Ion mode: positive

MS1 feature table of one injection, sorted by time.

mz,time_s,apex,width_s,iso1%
560.386,688,1.5e1,4,-
498.323,688,7.1e0,4,-
507.268,689,2.0e1,5,-
113.017,689,1.7e1,13,-
443.181,689,6.1e0,4,-
115.969,689,2.1e1,5,-
130.009,690,1.0e1,6,-
636.212,690,9.1e0,5,-
178.992,690,6.1e0,4,-
110.522,690,5.1e0,7,-
241.880,691,2.2e1,3,-
111.983,691,1.4e1,6,-
100.013,691,1.1e1,4,-
139.990,691,3.1e1,11,-
527.238,691,2.2e1,6,-
596.320,691,1.0e1,4,-
154.990,692,2.0e1,8,-
461.296,692,5.1e0,5,-
545.787,692,4.1e0,5,-
102.031,692,4.1e0,4,-
111.522,692,2.5e1,6,-
158.000,692,1.4e1,5,-
529.246,692,1.1e1,5,-
112.964,692,1.0e1,4,-
145.965,692,1.0e1,5,-
406.188,693,5.1e0,4,-
522.710,693,4.1e0,5,-
102.130,693,7.1e0,11,-
130.012,693,6.1e0,4,-
112.519,694,1.9e1,6,-
111.518,695,2.5e1,4,-
100.958,695,3.0e0,4,-
532.343,695,2.0e1,4,-
182.987,695,1.7e1,4,-
470.271,695,8.1e0,5,-
110.518,695,5.1e0,5,-
523.283,696,2.2e1,3,-
597.299,696,1.8e1,4,-
334.247,696,1.0e1,7,-
128.954,696,2.5e1,12,-
560.386,696,9.1e0,4,-
488.251,697,3.1e1,4,-
546.361,697,1.3e1,3,-
508.281,698,1.3e1,6,-
261.227,699,2.4e1,5,-
532.350,699,1.9e1,4,-
117.961,699,1.1e1,3,-
515.325,699,5.1e0,5,-
537.311,699,3.5e1,2,-
102.008,699,4.1e0,4,-
454.298,700,1.5e1,4,-
101.070,700,1.0e1,5,-
101.009,700,6.9e0,4,-
507.274,701,3.1e1,8,-
169.982,701,1.2e1,5,-
637.187,701,1.0e1,5,-
130.011,701,9.1e0,5,-
597.297,701,1.6e1,3,-
465.252,701,1.0e1,3,-
178.995,701,8.1e0,4,-
112.516,702,1.7e1,4,-
169.976,702,1.3e1,3,-
100.013,702,1.1e1,5,-
337.282,703,1.7e1,3,-
223.992,703,1.4e1,6,-
533.381,703,1.1e1,3,-
532.347,703,2.4e1,3,-
497.340,703,1.9e1,3,-
433.228,703,1.2e1,6,-
529.248,703,9.1e0,4,-
580.300,704,1.6e1,5,-
145.958,704,1.4e1,5,-
1104.269,704,3.0e0,4,-
489.261,704,3.9e1,9,-
633.192,704,9.1e0,4,-
596.310,704,9.1e0,4,-
496.342,705,3.7e1,5,-
261.217,705,1.7e1,4,-
632.189,705,7.1e0,4,-
137.977,705,5.1e0,7,-
186.958,706,3.1e1,3,-
538.316,706,6.7e0,5,-
1104.086,706,5.1e0,4,-
261.225,706,2.0e1,8,-
471.240,706,2.0e1,4,-
568.233,706,8.1e0,4,-
159.963,707,5.1e0,4,-
165.986,707,1.3e1,7,-
507.272,708,2.2e1,5,-
140.961,708,7.5e0,7,-
182.971,708,2.5e1,5,-
597.315,708,1.4e1,2,-
223.985,708,1.2e1,6,-
140.997,709,2.4e1,6,-
114.974,709,8.1e0,5,-
115.967,709,2.7e1,26,-
269.192,710,4.1e0,3,-
172.970,710,4.1e0,3,-
112.519,710,2.4e1,19,-
241.891,710,1.6e1,7,-
